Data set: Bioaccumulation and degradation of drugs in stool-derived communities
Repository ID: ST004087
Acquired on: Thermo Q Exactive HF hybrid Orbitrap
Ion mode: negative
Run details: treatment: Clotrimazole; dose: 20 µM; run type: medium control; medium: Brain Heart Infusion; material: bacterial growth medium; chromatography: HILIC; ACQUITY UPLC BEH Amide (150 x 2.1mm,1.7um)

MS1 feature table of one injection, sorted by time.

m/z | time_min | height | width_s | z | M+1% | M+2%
114.024 | 0.95 | 3.2e5 | 4 | - | - | -
161.026 | 0.95 | 3.0e5 | 3 | - | - | -
355.020 | 0.95 | 2.6e5 | 4 | - | - | -
410.250 | 0.95 | 2.5e5 | 4 | - | - | -
130.992 | 0.95 | 1.7e5 | 9 | - | - | -
316.121 | 0.95 | 1.0e6 | 4 | - | - | -
366.177 | 0.95 | 8.0e5 | 4 | - | - | -
160.061 | 0.95 | 5.9e5 | 4 | - | - | -
408.168 | 0.95 | 5.0e5 | 2 | - | - | -
415.220 | 0.95 | 4.7e5 | 4 | - | - | -
127.000 | 0.95 | 3.6e5 | 5 | - | - | -
72.992 | 0.95 | 3.3e5 | 9 | - | - | -
318.137 | 0.95 | 3.3e5 | 2 | - | - | -
269.034 | 0.95 | 2.4e5 | 4 | - | - | -
281.099 | 0.96 | 9.0e5 | 4 | - | - | -
87.008 | 0.96 | 8.6e5 | 6 | - | - | -
229.033 | 0.96 | 7.7e5 | 2 | - | - | -
88.788 | 0.96 | 6.7e5 | 4 | - | - | -
263.125 | 0.96 | 6.6e5 | 3 | - | - | -
79.956 | 0.96 | 4.4e5 | 3 | - | - | -
256.077 | 0.96 | 3.6e5 | 3 | - | - | -
302.561 | 0.96 | 3.4e5 | 4 | - | - | -
244.968 | 0.96 | 3.4e5 | 6 | - | - | -
133.050 | 0.96 | 3.3e5 | 2 | - | - | -
241.973 | 0.96 | 2.7e5 | 3 | - | - | -
226.995 | 0.96 | 2.5e5 | 2 | - | - | -
260.970 | 0.97 | 9.6e5 | 4 | - | - | -
290.034 | 0.97 | 8.2e5 | 5 | - | - | -
89.260 | 0.97 | 6.7e5 | 5 | - | - | -
144.991 | 0.97 | 6.2e5 | 20 | - | - | -
71.013 | 0.97 | 5.2e5 | 5 | - | - | -
152.986 | 0.97 | 4.9e5 | 8 | - | - | -
220.107 | 0.97 | 4.5e5 | 4 | - | - | -
174.096 | 0.97 | 4.3e5 | 7 | - | - | -
241.010 | 0.97 | 4.0e5 | 14 | - | - | -
232.028 | 0.97 | 3.8e5 | 7 | - | - | -
354.204 | 0.97 | 1.5e6 | 14 | - | - | -
392.204 | 0.97 | 7.5e5 | 4 | - | - | -
260.023 | 0.97 | 3.7e5 | 4 | - | - | -
122.975 | 0.97 | 3.3e5 | 4 | - | - | -
159.029 | 0.98 | 4.6e5 | 12 | - | - | -
341.088 | 0.98 | 3.8e5 | 7 | - | - | -
189.064 | 0.98 | 2.6e5 | 6 | - | - | -
299.079 | 0.98 | 2.4e5 | 7 | - | - | -
98.024 | 0.99 | 9.0e5 | 4 | - | - | -
118.044 | 0.99 | 6.0e5 | 5 | - | - | -
92.995 | 0.99 | 3.4e5 | 12 | - | - | -
100.003 | 0.99 | 3.2e5 | 4 | - | - | -
235.046 | 0.99 | 6.7e5 | 4 | - | - | -
472.230 | 0.99 | 6.2e5 | 5 | - | - | -
80.964 | 0.99 | 3.7e5 | 5 | - | - | -
287.086 | 0.99 | 3.0e5 | 6 | - | - | -
116.664 | 1.00 | 1.5e6 | 3 | - | - | -
231.012 | 1.00 | 7.9e5 | 8 | - | - | -
347.194 | 1.00 | 7.3e5 | 4 | - | - | -
118.046 | 1.00 | 6.1e5 | 5 | - | - | -
273.002 | 1.00 | 5.3e5 | 4 | - | - | -
236.089 | 1.00 | 4.3e5 | 5 | - | - | -
295.110 | 1.00 | 3.5e5 | 2 | - | - | -
446.215 | 1.00 | 3.5e5 | 4 | - | - | -
276.055 | 1.00 | 3.0e5 | 14 | - | - | -
355.207 | 1.00 | 3.0e5 | 7 | - | - | -
216.944 | 1.01 | 1.3e6 | 6 | - | - | -
220.065 | 1.01 | 7.3e5 | 11 | - | - | -
165.022 | 1.01 | 7.0e5 | 10 | - | - | -
135.026 | 1.01 | 5.1e5 | 9 | - | - | -
271.963 | 1.01 | 4.7e5 | 5 | - | - | -
185.006 | 1.01 | 3.9e5 | 7 | - | - | -
120.026 | 1.01 | 3.4e5 | 4 | - | - | -
194.988 | 1.01 | 3.3e5 | 3 | - | - | -
206.915 | 1.01 | 3.1e5 | 5 | - | - | -
187.941 | 1.01 | 2.8e5 | 4 | - | - | -
209.070 | 1.02 | 6.7e5 | 5 | - | - | -
313.102 | 1.02 | 3.6e5 | 4 | - | - | -
209.004 | 1.02 | 3.2e5 | 9 | - | - | -
281.095 | 1.02 | 1.9e5 | 3 | - | - | -
240.017 | 1.02 | 1.7e5 | 8 | - | - | -
425.241 | 1.03 | 1.3e6 | 10 | - | - | -
343.151 | 1.03 | 1.2e6 | 9 | 1 | 23 | -
390.180 | 1.03 | 4.8e5 | 6 | - | - | -
345.094 | 1.03 | 4.6e5 | 5 | - | - | -
449.204 | 1.03 | 4.3e5 | 2 | - | - | -
527.273 | 1.03 | 2.0e5 | 2 | - | - | -
130.114 | 1.03 | 1.9e5 | 4 | - | - | -
417.199 | 1.03 | 1.8e5 | 2 | - | - | -
214.072 | 1.03 | 1.6e5 | 5 | - | - | -
409.246 | 1.04 | 1.2e6 | 16 | 1 | 18 | -
152.035 | 1.04 | 6.6e5 | 5 | - | - | -
257.947 | 1.04 | 6.5e5 | 9 | - | - | -
131.090 | 1.04 | 6.1e5 | 10 | - | - | -
229.033 | 1.04 | 2.9e5 | 3 | - | - | -
191.014 | 1.04 | 2.0e5 | 5 | - | - | -
317.099 | 1.04 | 1.7e5 | 2 | - | - | -
458.215 | 1.04 | 2.5e5 | 4 | - | - | -
130.992 | 1.04 | 1.9e5 | 8 | - | - | -
171.066 | 1.04 | 1.5e5 | 3 | - | - | -
100.003 | 1.05 | 1.7e5 | 3 | - | - | -
287.032 | 1.05 | 1.5e5 | 8 | - | - | -
249.019 | 1.05 | 1.3e5 | 2 | - | - | -
226.072 | 1.06 | 1.5e6 | 5 | - | - | -
227.067 | 1.06 | 5.0e5 | 5 | - | - | -
179.997 | 1.06 | 2.8e5 | 6 | - | - | -
466.231 | 1.06 | 2.2e5 | 3 | - | - | -
114.024 | 1.06 | 1.5e5 | 9 | - | - | -
137.035 | 1.06 | 1.4e5 | 9 | - | - | -
399.189 | 1.06 | 8.2e5 | 4 | 1 | 23 | -
128.931 | 1.06 | 6.8e5 | 7 | - | - | -
501.200 | 1.06 | 6.8e5 | 3 | - | - | -
273.073 | 1.06 | 5.4e5 | 6 | - | - | -
276.107 | 1.06 | 5.0e5 | 5 | - | - | -
365.097 | 1.06 | 4.5e5 | 4 | - | - | -
397.034 | 1.06 | 3.5e5 | 3 | - | - | -
566.284 | 1.06 | 3.2e5 | 2 | - | - | -
426.244 | 1.06 | 3.2e5 | 8 | - | - | -
269.034 | 1.06 | 2.8e5 | 6 | - | - | -
535.187 | 1.06 | 2.7e5 | 2 | - | - | -
433.176 | 1.06 | 2.4e5 | 5 | - | - | -
115.039 | 1.06 | 2.3e5 | 8 | - | - | -
326.172 | 1.06 | 1.6e5 | 2 | - | - | -
337.030 | 1.06 | 1.6e5 | 8 | - | - | -
89.260 | 1.06 | 1.3e5 | 2 | - | - | -
470.172 | 1.07 | 6.2e5 | 4 | - | - | -
215.103 | 1.07 | 6.1e5 | 8 | - | - | -
315.120 | 1.07 | 4.0e5 | 4 | - | - | -
245.079 | 1.07 | 2.0e5 | 4 | - | - | -
143.034 | 1.07 | 1.9e5 | 9 | - | - | -
355.021 | 1.07 | 1.8e5 | 3 | - | - | -
161.026 | 1.07 | 1.8e5 | 10 | - | - | -
146.027 | 1.07 | 1.7e5 | 4 | - | - | -
438.200 | 1.07 | 1.7e5 | 4 | - | - | -
290.082 | 1.07 | 1.5e5 | 5 | - | - | -
272.162 | 1.07 | 1.5e5 | 7 | - | - | -
467.215 | 1.07 | 1.5e5 | 3 | - | - | -
212.038 | 1.07 | 1.4e5 | 3 | - | - | -
181.098 | 1.08 | 7.6e5 | 4 | - | - | -
165.066 | 1.08 | 4.7e5 | 5 | - | - | -
193.995 | 1.08 | 2.5e5 | 9 | - | - | -
153.066 | 1.08 | 2.3e5 | 3 | - | - | -
320.099 | 1.08 | 2.2e5 | 5 | - | - | -
439.257 | 1.08 | 1.6e5 | 8 | - | - | -
212.104 | 1.08 | 6.8e5 | 7 | - | - | -
226.085 | 1.08 | 5.4e5 | 4 | - | - | -
325.013 | 1.08 | 4.2e5 | 5 | - | - | -
473.166 | 1.08 | 2.7e5 | 3 | - | - | -
507.153 | 1.08 | 2.2e5 | 2 | - | - | -
235.003 | 1.08 | 1.6e5 | 4 | - | - | -
243.044 | 1.08 | 1.4e5 | 4 | - | - | -
204.981 | 1.08 | 1.4e5 | 5 | - | - | -
162.982 | 1.08 | 1.4e5 | 6 | - | - | -
221.024 | 1.08 | 1.3e5 | 3 | - | - | -
600.271 | 1.08 | 1.3e5 | 5 | - | - | -
519.159 | 1.09 | 7.7e5 | 4 | 1 | 21 | -
293.076 | 1.09 | 2.8e5 | 6 | - | - | -
428.167 | 1.09 | 2.2e5 | 5 | - | - | -
207.051 | 1.09 | 1.4e5 | 8 | - | - | -
189.076 | 1.09 | 1.4e5 | 4 | - | - | -
233.154 | 1.10 | 2.1e5 | 24 | - | - | -
148.062 | 1.11 | 8.8e5 | 7 | - | - | -
89.039 | 1.11 | 7.8e5 | 4 | - | - | -
225.152 | 1.11 | 6.9e5 | 3 | 1 | 11 | -
295.053 | 1.11 | 1.9e5 | 5 | - | - | -
111.008 | 1.11 | 1.7e5 | 7 | - | - | -
509.169 | 1.11 | 1.5e5 | 3 | - | - | -
181.071 | 1.11 | 1.3e5 | 3 | - | - | -
101.024 | 1.11 | 7.4e5 | 8 | - | - | -
112.963 | 1.11 | 2.1e5 | 7 | - | - | -
487.187 | 1.12 | 1.3e6 | 4 | 1 | 23 | -
202.108 | 1.12 | 7.6e5 | 6 | - | - | -
179.038 | 1.12 | 3.4e5 | 11 | - | - | -
472.188 | 1.12 | 2.8e5 | 3 | - | - | -
263.080 | 1.12 | 2.4e5 | 6 | - | - | -
475.181 | 1.12 | 2.2e5 | 4 | - | - | -
147.029 | 1.13 | 1.4e6 | 7 | - | - | -
455.215 | 1.13 | 1.3e6 | 4 | 1 | 23 | -
290.034 | 1.13 | 4.0e5 | 5 | - | - | -
228.100 | 1.13 | 2.4e5 | 8 | - | - | -
317.135 | 1.13 | 2.2e5 | 5 | - | - | -
167.082 | 1.13 | 2.0e5 | 5 | - | - | -
117.928 | 1.13 | 1.3e5 | 5 | - | - | -
175.080 | 1.13 | 1.3e5 | 4 | - | - | -
327.029 | 1.13 | 2.8e5 | 10 | - | - | -
186.077 | 1.13 | 2.6e5 | 11 | - | - | -
248.078 | 1.13 | 2.2e5 | 7 | - | - | -
126.055 | 1.13 | 1.7e5 | 14 | - | - | -
477.197 | 1.13 | 1.6e5 | 4 | - | - | -
372.214 | 1.13 | 1.4e5 | 8 | - | - | -
155.082 | 1.13 | 1.4e5 | 3 | - | - | -
168.066 | 1.14 | 1.2e6 | 7 | 1 | 10 | -
430.183 | 1.14 | 1.4e5 | 4 | - | - | -
174.077 | 1.15 | 1.4e6 | 4 | - | - | -
201.051 | 1.15 | 2.1e5 | 6 | - | - | -
206.013 | 1.15 | 2.1e5 | 13 | - | - | -
230.067 | 1.15 | 4.9e5 | 7 | - | - | -
316.065 | 1.15 | 2.9e5 | 5 | - | - | -
196.072 | 1.15 | 2.3e5 | 6 | - | - | -
238.049 | 1.15 | 2.0e5 | 8 | - | - | -
279.018 | 1.15 | 1.9e5 | 9 | - | - | -
273.146 | 1.15 | 1.7e5 | 9 | - | - | -
169.061 | 1.15 | 1.7e5 | 5 | - | - | -
296.125 | 1.15 | 1.6e5 | 6 | - | - | -
210.088 | 1.15 | 1.6e5 | 6 | - | - | -
376.165 | 1.16 | 5.4e5 | 14 | 1 | 31 | -
203.997 | 1.16 | 4.8e5 | 9 | - | - | -
227.163 | 1.16 | 3.0e5 | 4 | - | - | -
256.119 | 1.16 | 2.3e5 | 11 | - | - | -
403.184 | 1.16 | 2.1e5 | 14 | - | - | -
350.148 | 1.16 | 1.3e5 | 8 | - | - | -
182.093 | 1.17 | 3.7e5 | 7 | - | - | -
211.072 | 1.18 | 1.3e6 | 5 | - | - | -
175.061 | 1.18 | 5.5e5 | 13 | - | - | -
502.231 | 1.18 | 2.0e5 | 9 | 1 | 48 | -
229.083 | 1.18 | 1.4e5 | 26 | - | - | -
258.092 | 1.19 | 3.0e5 | 8 | - | - | -
378.162 | 1.19 | 1.7e5 | 18 | - | - | -
314.115 | 1.19 | 1.4e5 | 5 | - | - | -
185.056 | 1.19 | 1.4e5 | 9 | - | - | -
80.916 | 1.20 | 9.8e5 | 2 | - | - | -
78.918 | 1.20 | 8.0e5 | 2 | - | - | -
310.097 | 1.20 | 2.8e5 | 8 | - | - | -
157.011 | 1.20 | 2.2e5 | 8 | - | - | -
164.035 | 1.20 | 1.4e5 | 13 | - | - | -
362.111 | 1.20 | 1.3e5 | 11 | - | - | -
335.092 | 1.20 | 2.3e5 | 10 | - | - | -
364.152 | 1.20 | 1.6e5 | 9 | - | - | -
326.111 | 1.20 | 1.6e5 | 8 | - | - | -
199.072 | 1.20 | 1.4e5 | 14 | - | - | -
213.124 | 1.21 | 7.1e5 | 12 | 1 | 10 | -
275.123 | 1.21 | 5.7e5 | 9 | - | - | -
226.120 | 1.21 | 4.7e5 | 9 | - | - | -
171.946 | 1.21 | 3.6e5 | 17 | - | - | -
160.051 | 1.21 | 1.5e5 | 6 | - | - | -
319.945 | 1.21 | 1.5e5 | 5 | - | - | -
204.041 | 1.22 | 1.1e6 | 6 | 1 | 11 | -
131.034 | 1.22 | 2.4e5 | 6 | - | - | -
227.041 | 1.22 | 1.9e5 | 2 | - | - | -
239.077 | 1.22 | 1.4e5 | 4 | - | - | -
354.046 | 1.23 | 2.2e5 | 6 | - | - | -
320.125 | 1.23 | 5.6e5 | 8 | 1 | 15 | -
195.051 | 1.23 | 3.1e5 | 5 | - | - | -
356.044 | 1.23 | 2.1e5 | 6 | - | - | -
317.948 | 1.23 | 1.5e5 | 4 | - | - | -
345.121 | 1.24 | 5.9e5 | 8 | - | - | -
379.041 | 1.24 | 5.7e5 | 7 | - | - | -
149.045 | 1.24 | 4.5e5 | 6 | - | - | -
341.192 | 1.24 | 4.2e5 | 16 | - | - | -
527.226 | 1.24 | 2.3e5 | 11 | - | - | -
128.959 | 1.24 | 1.6e5 | 9 | - | - | -
367.004 | 1.24 | 1.4e5 | 10 | - | - | -
187.061 | 1.24 | 1.3e5 | 15 | - | - | -
140.985 | 1.25 | 2.2e5 | 21 | - | - | -
204.791 | 1.25 | 1.8e5 | 11 | - | - | -
82.953 | 1.25 | 7.4e5 | 4 | - | - | -
381.039 | 1.26 | 5.3e5 | 7 | 1 | 18 | -
130.025 | 1.26 | 2.7e5 | 5 | - | - | -
227.044 | 1.26 | 2.4e5 | 4 | - | - | -
259.055 | 1.26 | 1.9e5 | 3 | - | - | -
112.964 | 1.26 | 1.7e5 | 6 | - | - | -
116.920 | 1.26 | 1.4e5 | 24 | - | - | -
230.970 | 1.26 | 1.4e5 | 10 | - | - | -
299.115 | 1.27 | 1.4e6 | 9 | 1 | 16 | -
257.114 | 1.27 | 6.7e5 | 12 | 1 | 12 | -
183.113 | 1.27 | 5.4e5 | 14 | - | - | -
435.188 | 1.27 | 4.1e5 | 5 | 1 | 21 | -
373.173 | 1.27 | 3.8e5 | 3 | - | - | -
226.986 | 1.27 | 3.1e5 | 5 | - | - | -
309.046 | 1.27 | 3.0e5 | 6 | - | - | -
309.028 | 1.27 | 2.7e5 | 8 | - | - | -
307.030 | 1.27 | 2.6e5 | 8 | - | - | -
311.044 | 1.27 | 2.6e5 | 6 | - | - | -
321.071 | 1.27 | 1.9e5 | 7 | - | - | -
568.299 | 1.27 | 1.9e5 | 16 | - | - | -
333.083 | 1.27 | 1.9e5 | 7 | - | - | -
405.178 | 1.27 | 1.5e5 | 3 | - | - | -
130.057 | 1.27 | 1.3e5 | 2 | - | - | -
289.002 | 1.28 | 7.3e5 | 6 | - | - | -
287.004 | 1.28 | 7.3e5 | 6 | - | - | -
224.988 | 1.28 | 3.2e5 | 4 | - | - | -
358.162 | 1.28 | 2.8e5 | 5 | - | - | -
227.166 | 1.28 | 2.7e5 | 6 | - | - | -
276.120 | 1.28 | 2.3e5 | 3 | - | - | -
338.136 | 1.28 | 2.1e5 | 3 | - | - | -
132.054 | 1.28 | 1.7e5 | 5 | - | - | -
444.181 | 1.28 | 1.6e5 | 12 | - | - | -
200.056 | 1.28 | 1.5e5 | 6 | - | - | -
82.953 | 1.28 | 7.3e5 | 30 | - | - | -
163.006 | 1.28 | 1.5e5 | 9 | - | - | -
177.040 | 1.29 | 5.3e5 | 15 | - | - | -
289.012 | 1.29 | 2.0e5 | 9 | - | - | -
275.981 | 1.29 | 1.8e5 | 4 | - | - | -
450.189 | 1.29 | 1.7e5 | 6 | - | - | -
471.246 | 1.29 | 1.4e5 | 5 | - | - | -
301.769 | 1.29 | 1.3e5 | 9 | 3 | 68 | -
198.038 | 1.30 | 2.5e5 | 5 | - | - | -
261.109 | 1.30 | 2.4e5 | 4 | - | - | -
222.765 | 1.30 | 1.7e5 | 11 | - | - | -
196.061 | 1.30 | 1.6e5 | 10 | - | - | -
215.067 | 1.30 | 1.6e5 | 10 | - | - | -
452.086 | 1.30 | 1.3e5 | 5 | - | - | -
343.014 | 1.30 | 1.3e5 | 5 | - | - | -
454.181 | 1.30 | 1.8e5 | 13 | - | - | -
208.786 | 1.30 | 1.7e5 | 9 | - | - | -
229.976 | 1.30 | 1.3e5 | 6 | - | - | -
339.057 | 1.30 | 1.3e5 | 8 | - | - | -
394.098 | 1.31 | 4.5e5 | 9 | 1 | 19 | 106
375.605 | 1.31 | 2.1e5 | 7 | - | - | -
239.140 | 1.31 | 1.4e5 | 6 | - | - | -
314.172 | 1.32 | 5.8e5 | 21 | 1 | 21 | -
380.146 | 1.32 | 4.7e5 | 5 | 1 | 24 | -
250.739 | 1.32 | 4.5e5 | 8 | - | - | -
197.093 | 1.32 | 3.1e5 | 13 | - | - | -
297.028 | 1.32 | 3.0e5 | 7 | - | - | -
206.789 | 1.32 | 2.3e5 | 11 | - | - | -
251.023 | 1.32 | 2.1e5 | 12 | - | - | -
248.741 | 1.32 | 2.0e5 | 9 | - | - | -
298.684 | 1.32 | 1.6e5 | 6 | - | - | -
454.084 | 1.32 | 1.5e5 | 5 | - | - | -
257.024 | 1.32 | 1.4e5 | 9 | - | - | -
285.976 | 1.32 | 6.0e5 | 6 | - | - | -
294.689 | 1.32 | 5.2e5 | 8 | - | - | -
296.687 | 1.32 | 4.7e5 | 8 | - | - | -
329.014 | 1.32 | 4.6e5 | 6 | - | - | -
331.655 | 1.32 | 2.5e5 | 5 | - | - | -
227.165 | 1.32 | 2.4e5 | 11 | - | - | -
335.110 | 1.32 | 2.4e5 | 5 | - | - | -
285.708 | 1.32 | 2.1e5 | 6 | - | - | -
182.824 | 1.32 | 1.6e5 | 8 | - | - | -
377.603 | 1.32 | 1.5e5 | 5 | - | - | -
133.024 | 1.32 | 1.4e5 | 4 | - | - | -
204.051 | 1.33 | 4.6e5 | 10 | - | - | -
199.108 | 1.33 | 3.6e5 | 13 | - | - | -
252.737 | 1.33 | 2.7e5 | 9 | - | - | -
329.658 | 1.33 | 2.3e5 | 5 | - | - | -
287.705 | 1.33 | 1.7e5 | 8 | - | - | -
373.607 | 1.33 | 1.5e5 | 7 | - | - | -
280.104 | 1.33 | 1.5e5 | 7 | - | - | -
341.016 | 1.33 | 1.5e5 | 7 | - | - | -
171.041 | 1.34 | 6.9e5 | 5 | - | - | -
283.978 | 1.34 | 6.0e5 | 6 | - | - | -
250.057 | 1.34 | 5.2e5 | 9 | - | - | -
331.012 | 1.34 | 4.6e5 | 7 | - | - | -
295.030 | 1.34 | 2.8e5 | 8 | - | - | -
290.136 | 1.34 | 1.6e5 | 4 | - | - | -
292.691 | 1.35 | 2.0e5 | 7 | - | - | -
254.096 | 1.35 | 1.8e5 | 8 | - | - | -
241.002 | 1.35 | 5.9e5 | 4 | - | - | -
507.165 | 1.35 | 1.8e5 | 7 | - | - | -
505.167 | 1.35 | 1.7e5 | 9 | - | - | -
270.017 | 1.35 | 1.4e5 | 6 | - | - | -
268.019 | 1.35 | 1.3e5 | 4 | - | - | -
239.004 | 1.36 | 5.6e5 | 4 | - | - | -
259.102 | 1.36 | 2.9e5 | 11 | - | - | -
307.012 | 1.36 | 2.6e5 | 4 | - | - | -
489.200 | 1.37 | 2.7e5 | 6 | - | - | -
432.163 | 1.37 | 2.4e5 | 5 | - | - | -
71.013 | 1.37 | 1.9e5 | 23 | - | - | -
283.996 | 1.37 | 1.6e5 | 7 | - | - | -
421.173 | 1.37 | 1.6e5 | 5 | - | - | -
144.923 | 1.37 | 8.0e5 | 32 | - | - | -
219.077 | 1.37 | 7.9e5 | 8 | - | - | -
453.200 | 1.37 | 6.8e5 | 5 | - | - | -
61.987 | 1.37 | 6.5e5 | 13 | - | - | -
293.136 | 1.37 | 5.8e5 | 5 | - | - | -
477.199 | 1.37 | 4.1e5 | 9 | - | - | -
387.189 | 1.37 | 3.7e5 | 5 | - | - | -
156.030 | 1.37 | 3.4e5 | 4 | - | - | -
273.071 | 1.37 | 3.0e5 | 4 | - | - | -
356.147 | 1.37 | 2.7e5 | 5 | - | - | -
165.066 | 1.37 | 2.4e5 | 6 | - | - | -
305.014 | 1.37 | 2.3e5 | 4 | - | - | -
227.169 | 1.37 | 1.9e5 | 4 | - | - | -
214.974 | 1.37 | 1.4e5 | 5 | - | - | -
204.993 | 1.37 | 1.3e5 | 15 | - | - | -
243.099 | 1.38 | 9.9e5 | 11 | 1 | 8 | -
114.019 | 1.38 | 4.2e5 | 8 | - | - | -
385.173 | 1.38 | 3.5e5 | 4 | - | - | -
167.001 | 1.38 | 3.5e5 | 8 | - | - | -
202.018 | 1.38 | 3.4e5 | 9 | - | - | -
142.050 | 1.38 | 3.1e5 | 12 | - | - | -
181.098 | 1.38 | 3.0e5 | 5 | - | - | -
293.076 | 1.38 | 2.2e5 | 5 | - | - | -
511.183 | 1.38 | 2.1e5 | 5 | - | - | -
263.062 | 1.38 | 1.3e5 | 5 | - | - | -
451.184 | 1.39 | 1.2e6 | 4 | 1 | 23 | -
475.184 | 1.39 | 5.1e5 | 4 | 1 | 29 | -
487.184 | 1.39 | 4.1e5 | 4 | 1 | 27 | -
426.244 | 1.39 | 2.6e5 | 8 | - | - | -
285.065 | 1.39 | 2.5e5 | 9 | - | - | -
409.172 | 1.39 | 1.5e5 | 5 | - | - | -
156.103 | 1.39 | 3.7e5 | 3 | - | - | -
325.013 | 1.39 | 2.9e5 | 6 | 1 | 29 | -
406.162 | 1.39 | 2.7e5 | 5 | - | - | -
316.151 | 1.39 | 2.5e5 | 6 | - | - | -
427.184 | 1.39 | 1.6e5 | 5 | - | - | -
395.146 | 1.39 | 1.4e5 | 8 | - | - | -
133.022 | 1.40 | 1.1e6 | 2 | - | - | -
382.162 | 1.40 | 5.9e5 | 6 | - | - | -
135.054 | 1.40 | 4.6e5 | 13 | - | - | -
430.147 | 1.40 | 3.1e5 | 4 | - | - | -
338.109 | 1.40 | 2.5e5 | 7 | - | - | -
383.146 | 1.40 | 1.8e5 | 8 | - | - | -
